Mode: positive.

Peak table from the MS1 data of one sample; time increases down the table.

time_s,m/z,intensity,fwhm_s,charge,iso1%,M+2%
729,528.408,1.0e2,4,-,-,-
729,379.296,5.0e1,2,-,-,-
730,616.459,4.7e1,5,-,-,-
730,141.921,3.5e1,38,-,-,-
732,184.985,5.0e1,6,-,-,-
732,445.307,3.6e1,9,-,-,-
732,153.948,6.3e1,20,-,-,-
732,498.393,6.0e1,28,-,-,-
732,423.328,3.6e1,8,-,-,-
733,396.331,5.8e1,6,-,-,-
734,454.367,7.2e1,16,-,-,-
734,186.962,6.3e1,13,-,-,-
734,528.404,1.2e2,14,1,35,-
735,182.957,5.9e1,9,-,-,-
736,572.429,8.8e1,26,-,-,-
736,366.318,4.8e1,16,-,-,-
736,485.377,4.5e1,11,-,-,-
736,141.983,3.4e1,7,-,-,-
737,366.311,5.0e1,11,1,35,-
737,467.350,3.3e1,8,-,-,-
738,441.352,3.7e1,14,1,33,-
738,542.416,3.4e1,4,1,56,-
739,484.377,1.4e2,21,-,-,-
739,556.434,3.2e1,10,-,-,-
739,401.282,5.2e1,20,-,-,-
739,380.320,4.1e1,9,-,-,-
740,440.351,1.2e2,35,-,-,-
740,410.342,8.2e1,42,-,-,-
740,335.276,6.8e1,34,-,-,-
740,140.989,3.8e1,6,-,-,-
740,445.310,3.7e1,3,-,-,-
740,468.375,3.5e1,10,-,-,-
740,121.958,4.9e1,90,-,-,-
741,396.325,6.8e1,12,-,-,-
741,423.321,4.3e1,10,-,-,-
741,379.301,6.2e1,13,-,-,-
742,424.350,3.4e1,6,-,-,-
744,151.950,7.4e1,114,-,-,-
745,130.008,4.4e1,4,-,-,-
745,498.386,3.7e1,5,-,-,-
746,141.923,3.5e1,6,-,-,-
746,556.428,3.8e1,6,-,-,-
747,396.333,4.9e1,3,-,-,-
747,572.431,4.3e1,11,-,-,-
749,125.956,3.4e1,8,-,-,-
749,151.951,7.7e1,7,-,-,-
749,366.316,3.4e1,10,-,-,-
751,184.983,6.9e1,27,-,-,-
752,498.396,4.2e1,8,-,-,-
753,141.980,3.4e1,6,-,-,-
754,512.404,5.2e1,12,-,-,-
754,600.454,3.6e1,5,-,-,-
755,454.368,4.6e1,15,-,-,-
755,528.407,4.3e1,6,-,-,-
755,141.957,4.1e1,16,-,-,-
755,468.386,3.9e1,8,-,-,-
758,396.330,3.9e1,7,-,-,-
759,484.377,6.5e1,7,-,-,-
759,141.921,4.9e1,19,-,-,-
760,130.962,3.3e1,34,-,-,-
760,556.436,4.6e1,19,-,-,-
760,190.977,3.4e1,24,-,-,-
761,424.354,3.8e1,6,-,-,-
763,180.951,3.4e1,12,-,-,-
764,182.958,7.1e1,19,-,-,-
765,454.363,4.3e1,5,-,-,-
766,158.961,7.0e1,44,-,-,-
766,184.984,7.7e1,16,-,-,-
767,149.022,1.2e2,35,-,-,-
767,484.374,6.0e1,9,-,-,-
767,279.156,4.1e1,14,-,-,-
768,143.959,4.7e1,28,-,-,-
768,205.086,4.4e1,6,-,-,-
768,130.009,3.8e1,4,-,-,-
769,139.925,4.5e1,17,-,-,-
770,335.273,4.0e1,17,-,-,-
770,182.956,7.2e1,9,-,-,-
770,440.352,5.5e1,9,-,-,-
770,468.384,5.2e1,8,-,-,-
770,410.342,4.4e1,6,-,-,-
770,165.983,3.3e1,7,-,-,-
772,223.986,3.3e1,13,-,-,-
772,190.976,3.9e1,13,-,-,-
773,130.008,3.7e1,26,-,-,-
773,141.981,4.8e1,9,-,-,-
774,410.350,3.7e1,3,-,-,-
774,468.374,4.4e1,6,-,-,-
775,180.954,3.7e1,9,-,-,-
776,140.995,3.8e1,25,-,-,-
776,410.344,3.4e1,3,-,-,-
776,141.923,3.6e1,10,-,-,-
777,454.369,4.2e1,31,-,-,-
777,512.403,5.0e1,22,-,-,-
779,153.948,7.4e1,22,-,-,-
780,424.360,4.2e1,12,-,-,-
780,572.435,4.1e1,16,-,-,-
781,484.385,6.7e1,4,-,-,-
781,396.335,4.7e1,6,-,-,-
781,366.315,3.3e1,5,-,-,-
782,468.376,5.0e1,11,-,-,-
782,556.440,3.7e1,6,-,-,-
784,149.952,1.4e2,226,-,-,-
784,115.964,4.0e1,22,-,-,-
784,141.980,3.9e1,3,-,-,-
784,380.325,3.5e1,6,-,-,-
784,408.352,3.3e1,10,-,-,-
785,484.377,5.6e1,20,-,-,-
785,512.396,4.2e1,4,-,-,-
786,380.318,3.6e1,15,-,-,-
786,182.959,7.9e1,7,-,-,-
786,141.921,3.9e1,7,-,-,-
787,570.442,3.8e1,11,-,-,-
788,143.960,5.5e1,11,-,-,-
789,139.921,3.5e1,5,-,-,-
789,125.960,3.5e1,17,-,-,-
789,366.316,3.2e1,6,-,-,-
790,658.505,3.3e1,19,-,-,-
791,570.451,3.8e1,5,-,-,-
792,121.956,3.4e1,2,-,-,-
793,396.338,5.2e1,8,-,-,-
794,104.504,5.2e1,199,-,-,-
794,140.992,4.3e1,15,-,-,-
794,141.920,3.8e1,3,-,-,-
794,614.468,3.4e1,3,-,-,-
794,223.985,4.1e1,16,-,-,-
794,702.518,3.3e1,7,1,50,-
795,410.350,5.4e1,15,-,-,-
796,396.332,4.6e1,8,-,-,-
797,528.402,5.5e1,14,-,-,-
797,139.923,4.6e1,12,-,-,-
798,512.396,4.3e1,8,-,-,-
799,526.413,4.4e1,3,-,-,-
799,570.451,4.3e1,9,-,-,-
800,141.981,4.3e1,15,-,-,-
800,572.432,3.5e1,11,-,-,-
800,454.364,3.3e1,4,-,-,-
800,154.968,3.8e1,6,-,-,-
801,468.376,3.9e1,5,-,-,-
801,223.987,3.7e1,6,-,-,-
801,143.962,5.5e1,14,-,-,-
803,141.920,4.0e1,9,-,-,-
803,171.980,3.3e1,7,-,-,-
803,190.978,3.7e1,22,-,-,-
804,186.974,4.9e1,5,-,-,-
804,498.396,3.3e1,6,-,-,-
805,335.276,3.5e1,14,-,-,-
805,153.950,6.6e1,39,-,-,-
805,440.356,5.1e1,5,-,-,-
806,526.421,4.7e1,8,-,-,-
806,121.958,4.6e1,30,-,-,-
806,223.985,4.1e1,5,-,-,-
806,498.401,3.4e1,8,-,-,-
807,408.348,3.2e1,6,-,-,-
807,410.353,5.8e1,14,-,-,-
808,110.017,3.8e1,45,-,-,-
809,440.348,4.9e1,6,-,-,-
809,438.378,3.4e1,5,-,-,-
809,165.984,3.4e1,25,-,-,-
810,158.966,4.7e1,5,-,-,-
810,139.925,4.5e1,3,-,-,-
811,115.964,4.9e1,40,-,-,-
811,140.994,4.5e1,20,-,-,-
811,702.532,4.3e1,14,-,-,-
811,436.380,3.4e1,7,-,-,-
812,396.335,5.0e1,11,-,-,-
813,572.431,4.9e1,6,-,-,-
813,154.968,4.0e1,4,-,-,-
813,141.982,5.7e1,4,-,-,-
814,366.310,3.5e1,6,-,-,-
814,186.972,6.4e1,5,-,-,-
815,182.957,8.7e1,37,-,-,-
815,366.362,5.4e1,5,-,-,-
815,140.996,5.3e1,6,-,-,-
815,139.923,4.9e1,11,-,-,-
815,174.959,3.5e1,4,-,-,-
816,614.478,5.7e1,22,-,-,-
816,482.400,4.8e1,7,-,-,-
816,790.578,4.7e1,4,-,-,-
816,438.383,4.1e1,6,-,-,-
816,422.370,3.6e1,15,-,-,-
816,379.302,3.2e1,6,-,-,-
817,440.353,5.5e1,7,-,-,-
817,528.406,5.3e1,11,-,-,-
817,512.406,3.9e1,5,-,-,-
817,498.392,3.4e1,8,-,-,-
817,526.418,4.8e1,4,-,-,-
817,396.333,3.8e1,14,-,-,-
817,498.400,3.8e1,5,-,-,-
818,223.987,4.5e1,11,-,-,-
818,423.337,3.5e1,6,-,-,-
819,454.366,4.4e1,4,-,-,-
819,410.356,6.1e1,11,-,-,-
820,143.958,5.8e1,32,-,-,-
820,468.384,4.0e1,6,-,-,-
821,403.224,6.1e1,4,-,-,-
821,403.229,6.9e1,12,-,-,-
821,425.208,3.9e1,8,-,-,-
821,335.279,3.4e1,3,-,-,-
822,408.353,3.2e1,9,-,-,-
822,158.961,4.9e1,19,-,-,-
822,366.368,4.8e1,4,-,-,-
822,436.385,4.0e1,10,-,-,-
823,790.575,6.5e1,10,-,-,-
823,141.980,5.7e1,4,-,-,-
823,498.386,3.8e1,3,-,-,-
823,747.546,3.3e1,6,-,-,-
823,186.977,5.6e1,10,-,-,-
823,143.918,3.5e1,17,-,-,-
824,746.554,7.8e1,18,-,-,-
824,174.959,3.6e1,12,-,-,-
825,182.960,9.8e1,4,-,-,-
828,703.537,4.3e1,16,1,52,-
828,703.528,4.0e1,8,1,55,-
829,436.380,4.4e1,10,-,-,-
829,878.628,3.4e1,22,1,53,-
829,450.393,3.9e1,9,-,-,-
830,186.977,5.7e1,6,-,-,-
830,498.394,3.7e1,10,-,-,-
830,165.985,3.3e1,9,-,-,-
831,335.271,3.4e1,11,-,-,-
831,408.353,3.3e1,4,-,-,-
831,140.996,5.7e1,3,-,-,-
831,223.985,5.1e1,13,-,-,-
831,396.334,4.6e1,11,-,-,-
832,834.607,5.9e1,32,-,-,-
832,572.440,4.6e1,12,-,-,-
832,423.344,3.5e1,6,-,-,-
832,443.331,3.6e1,8,-,-,-
833,600.451,3.3e1,6,-,-,-
833,615.486,4.7e1,11,-,-,-
834,659.514,4.4e1,11,-,-,-
834,556.434,3.8e1,10,-,-,-
834,790.586,7.4e1,9,-,-,-
834,703.525,4.4e1,6,-,-,-
835,528.405,6.1e1,6,-,-,-
835,180.951,4.9e1,37,-,-,-
835,746.557,9.5e1,10,-,-,-
835,154.967,3.6e1,12,-,-,-
835,145.952,3.5e1,17,-,-,-
836,410.350,5.7e1,15,-,-,-
836,454.373,4.6e1,3,-,-,-
836,450.398,4.3e1,5,-,-,-
836,512.405,4.8e1,12,-,-,-
837,186.974,6.5e1,6,-,-,-
837,140.994,6.1e1,17,-,-,-
837,496.410,4.0e1,9,-,-,-
837,498.401,4.9e1,14,-,-,-
837,571.460,4.5e1,11,-,-,-
838,484.383,7.1e1,5,-,-,-
838,423.334,4.1e1,3,-,-,-
838,145.956,3.3e1,10,-,-,-
838,102.506,1.1e2,293,-,-,-
838,410.358,6.3e1,3,-,-,-
838,556.440,3.8e1,4,-,-,-
839,463.406,3.4e1,7,-,-,-
840,702.527,1.2e2,21,-,-,-
840,141.922,5.0e1,46,-,-,-
840,584.469,3.7e1,3,-,-,-
840,243.883,4.4e1,12,-,-,-
841,482.400,8.2e1,4,-,-,-
841,424.372,7.3e1,26,-,-,-
841,658.503,1.3e2,65,-,-,-
841,438.387,8.6e1,15,-,-,-
841,223.987,5.3e1,6,-,-,-
841,572.438,4.8e1,12,-,-,-
841,421.353,3.8e1,7,-,-,-
842,703.530,5.2e1,6,-,-,-
842,335.276,3.5e1,4,-,-,-
842,512.405,4.3e1,4,-,-,-
842,121.960,3.5e1,8,-,-,-
843,468.379,4.1e1,4,-,-,-
843,747.565,3.8e1,5,-,-,-
843,149.021,3.5e1,8,-,-,-
844,659.507,6.1e1,24,-,-,-
844,448.382,3.7e1,13,-,-,-
844,394.339,3.5e1,12,1,43,-
844,141.981,6.2e1,20,-,-,-
844,410.352,6.2e1,10,-,-,-
844,443.327,4.2e1,9,-,-,-
844,462.401,3.9e1,23,-,-,-
844,542.424,3.7e1,7,-,-,-
845,614.479,1.4e2,64,-,-,-
845,571.455,3.9e1,4,-,-,-
845,466.407,3.6e1,3,-,-,-
845,377.320,3.4e1,7,-,-,-
845,426.402,3.4e1,17,-,-,-
846,600.464,3.5e1,18,-,-,-
846,335.275,4.8e1,6,-,-,-
846,243.880,4.2e1,3,-,-,-
846,475.404,3.4e1,6,-,-,-
847,465.395,5.9e1,9,-,-,-
847,440.355,5.5e1,8,-,-,-
847,571.466,4.4e1,5,-,-,-
847,436.387,3.7e1,6,-,-,-
848,512.402,5.3e1,4,-,-,-
848,747.555,4.1e1,12,-,-,-
848,834.596,4.2e1,4,-,-,-
848,158.961,3.3e1,18,-,-,-
849,149.952,1.4e2,110,-,-,-
849,115.964,5.4e1,43,-,-,-
849,421.340,4.9e1,4,-,-,-
849,121.959,3.5e1,9,-,-,-
849,401.287,3.4e1,7,-,-,-
849,570.453,1.4e2,21,-,-,-
849,466.417,4.5e1,4,-,-,-
849,468.375,4.5e1,6,-,-,-
849,509.400,3.8e1,10,-,-,-
849,662.216,3.3e1,7,-,-,-
849,145.954,3.3e1,6,-,-,-
850,570.451,1.3e2,28,-,-,-
850,424.370,6.0e1,9,-,-,-
850,527.426,4.7e1,19,-,-,-
850,703.529,4.7e1,15,-,-,-
850,512.411,4.0e1,6,-,-,-
850,616.464,4.8e1,8,-,-,-
851,103.505,7.2e1,195,-,-,-
851,356.382,5.8e1,14,1,32,-
851,453.407,4.0e1,21,-,-,-
851,702.528,9.1e1,10,-,-,-
851,575.414,3.4e1,6,-,-,-
852,487.365,4.8e1,4,-,-,-
852,366.317,4.7e1,7,-,-,-
852,394.344,3.6e1,7,-,-,-
852,483.388,3.2e1,4,-,-,-
853,526.425,1.2e2,55,-,-,-
853,454.385,6.8e1,5,-,-,-
853,223.986,5.3e1,16,-,-,-
853,465.388,5.2e1,2,-,-,-
853,149.020,3.4e1,5,-,-,-
853,478.429,3.4e1,12,-,-,-
853,436.381,3.3e1,9,-,-,-
853,438.385,1.1e2,20,1,45,-
853,483.406,4.6e1,8,-,-,-
853,540.441,4.2e1,9,-,-,-
854,452.399,8.7e1,21,-,-,-
854,340.353,5.3e1,25,-,-,-
854,408.353,4.8e1,6,-,-,-
854,396.326,4.5e1,5,-,-,-
854,529.419,4.3e1,4,-,-,-
854,139.924,5.7e1,46,-,-,-
854,223.983,5.1e1,7,-,-,-
854,445.315,4.7e1,7,-,-,-
854,284.909,3.8e1,11,-,-,-
855,615.484,5.1e1,15,-,-,-
855,180.953,4.6e1,16,-,-,-
855,572.441,5.7e1,5,-,-,-
855,443.332,5.3e1,19,-,-,-
855,464.413,4.9e1,11,-,-,-
855,498.390,4.6e1,6,-,-,-
855,423.354,3.9e1,5,-,-,-
856,661.219,1.0e2,15,1,45,-
856,571.460,5.5e1,13,-,-,-
856,662.216,4.5e1,5,-,-,-
856,678.246,4.1e1,14,-,-,-
856,475.402,4.0e1,9,-,-,-
856,542.427,4.3e1,8,-,-,-
856,512.398,4.2e1,4,-,-,-
856,556.437,3.8e1,21,-,-,-
856,672.520,3.3e1,4,-,-,-
857,572.432,5.7e1,5,-,-,-
857,141.922,5.2e1,47,-,-,-
857,408.361,5.1e1,14,-,-,-
857,465.398,5.1e1,5,-,-,-
857,171.980,3.7e1,8,-,-,-
857,165.987,3.2e1,32,-,-,-
858,410.352,6.5e1,4,-,-,-
858,379.303,3.9e1,15,-,-,-
858,174.958,3.6e1,5,-,-,-
859,483.397,4.5e1,12,-,-,-
859,396.333,3.9e1,3,-,-,-
859,672.510,3.6e1,9,-,-,-
859,377.326,3.5e1,5,-,-,-
859,100.011,3.2e1,49,-,-,-
859,463.400,3.5e1,4,-,-,-
859,121.958,3.5e1,31,-,-,-
859,409.354,3.3e1,6,-,-,-
860,476.411,4.7e1,9,-,-,-
860,451.393,3.4e1,13,-,-,-
860,466.419,7.1e1,6,-,-,-
860,445.326,4.2e1,4,-,-,-
861,151.949,8.5e1,153,-,-,-
861,746.551,5.6e1,3,-,-,-
861,422.358,4.3e1,13,-,-,-
861,702.532,7.4e1,11,1,42,-
861,112.516,6.0e1,92,-,-,-
861,408.356,6.0e1,12,-,-,-
861,423.342,4.1e1,6,-,-,-
863,410.346,6.5e1,14,-,-,-
863,498.397,4.4e1,7,-,-,-
863,174.955,3.5e1,3,-,-,-
863,548.492,3.5e1,10,-,-,-
864,186.974,6.2e1,5,-,-,-
864,462.400,4.3e1,15,-,-,-
864,482.398,1.1e2,29,-,-,-
864,366.315,3.9e1,3,-,-,-
864,379.297,3.3e1,5,-,-,-
865,512.410,4.8e1,3,-,-,-
865,527.433,4.8e1,5,-,-,-
865,449.367,3.2e1,5,-,-,-
866,572.440,6.2e1,12,-,-,-
